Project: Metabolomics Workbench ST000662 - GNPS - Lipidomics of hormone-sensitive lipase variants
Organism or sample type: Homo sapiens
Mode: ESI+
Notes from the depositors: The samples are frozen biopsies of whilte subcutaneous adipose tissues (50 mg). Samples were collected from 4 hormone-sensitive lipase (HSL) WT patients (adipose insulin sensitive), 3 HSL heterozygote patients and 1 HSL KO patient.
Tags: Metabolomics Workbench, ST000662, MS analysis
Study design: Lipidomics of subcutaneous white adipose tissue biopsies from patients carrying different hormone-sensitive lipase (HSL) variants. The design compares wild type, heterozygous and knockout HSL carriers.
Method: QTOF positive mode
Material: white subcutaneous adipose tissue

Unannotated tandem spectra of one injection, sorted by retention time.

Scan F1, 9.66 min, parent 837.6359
peak_mz	I (%)
837.6367	100.0
578.5214	59.1
577.5167	25.0
550.4905	8.6
549.4857	4.1
521.4509	4.0
601.5087	3.0
820.7097	3.0
520.4401	3.0
564.4703	2.7
522.4589	2.4
523.4613	2.1
519.4332	1.7
518.4315	1.6

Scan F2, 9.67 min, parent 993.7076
peak_mz	I (%)
993.6962	100.0
195.0358	92.5
885.7778	22.5
885.8020	13.7
545.4756	8.8
601.5273	8.4
648.4977	8.0
885.6968	7.9
694.5643	7.4
849.7012	7.3
578.5225	7.1
645.5336	6.3
955.6130	5.8
647.4974	5.6

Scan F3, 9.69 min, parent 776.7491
peak_mz	I (%)
776.7454	100.0
520.5078	90.2
538.5182	28.8
300.2901	7.4
548.5398	5.5
549.4814	5.4
521.4504	5.0
282.2792	5.0
493.4198	4.4
467.4048	4.4
495.4361	3.8
577.5126	3.3
523.4695	2.4

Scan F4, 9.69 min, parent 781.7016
peak_mz	I (%)
781.7002	100.0
59.0645	15.9
520.5095	10.0
564.4970	3.8
522.4525	3.4
483.4315	3.3
482.4276	3.2
580.5289	3.1
507.4329	2.7
563.4935	2.7
521.4488	2.6
524.4658	2.5
481.4179	2.3
523.4628	2.3

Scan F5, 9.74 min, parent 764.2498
peak_mz	I (%)
547.4684	100.0
467.4086	97.0
491.4095	91.1
519.4390	87.4
465.3920	61.1
575.5065	56.6
579.5327	51.4
493.4227	38.2
577.5173	24.0
549.4935	17.0
495.4359	14.7
521.4560	13.6
747.6439	9.5
545.7439	9.1

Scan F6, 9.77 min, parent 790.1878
peak_mz	I (%)
517.4222	100.0
493.4218	87.3
573.4880	78.0
534.5205	69.4
519.4352	63.1
575.5001	62.7
520.5080	51.7
545.4523	45.4
523.4690	39.6
491.4067	35.9
495.4365	34.3
601.5143	32.5
552.5298	27.4
547.4759	26.8

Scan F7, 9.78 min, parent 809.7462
peak_mz	I (%)
616.1754	100.0
59.0644	10.0
521.4597	9.3
549.4860	8.2
509.4448	8.0
527.4058	7.2
467.4056	6.4
541.4218	6.2
529.4242	6.1
520.4418	6.1
606.5549	5.8
554.4861	5.6
184.0705	5.5
493.4161	5.3

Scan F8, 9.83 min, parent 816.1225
peak_mz	I (%)
519.4379	100.0
599.5029	63.4
799.6791	39.8
534.5227	31.5
521.4580	29.7
577.5211	27.0
495.4383	26.7
573.4832	24.2
543.4413	23.3
517.4238	22.1
545.4573	21.6
549.4821	19.5
571.4681	18.2
575.4974	13.2

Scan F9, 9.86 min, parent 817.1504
peak_mz	I (%)
534.5226	100.0
519.4382	96.9
812.6743	86.5
520.4382	53.5
521.4578	47.7
600.5044	45.6
601.5190	42.5
545.4546	39.0
800.6767	36.0
535.5247	32.2
573.4880	28.9
575.4899	24.8
547.4662	22.8
522.4588	22.2

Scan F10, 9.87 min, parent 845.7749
peak_mz	I (%)
548.4723	100.0
600.5042	85.7
547.4689	84.2
574.4873	73.7
573.4845	70.7
828.7109	67.2
599.5002	59.5
546.4577	58.6
550.4885	56.0
549.4838	46.4
545.4543	43.2
602.5189	37.4
601.5197	31.4
571.4700	29.3

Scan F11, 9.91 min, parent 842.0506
peak_mz	I (%)
827.7025	100.0
599.5044	64.5
545.4588	36.3
825.6909	33.2
549.4835	30.8
571.4718	28.4
573.4902	20.1
569.4551	20.0
547.4679	20.0
559.4785	19.9
521.4644	18.8
261.2208	17.9
575.4985	16.8
523.4679	13.6

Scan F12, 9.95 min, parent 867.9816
peak_mz	I (%)
853.7253	100.0
597.4861	42.7
523.4668	34.7
575.5009	19.8
579.5214	18.7
599.5015	16.4
850.7564	16.0
573.4886	15.6
835.7103	14.8
851.7128	14.1
587.4799	11.2
580.5277	11.2
594.5186	10.8
571.4698	10.4
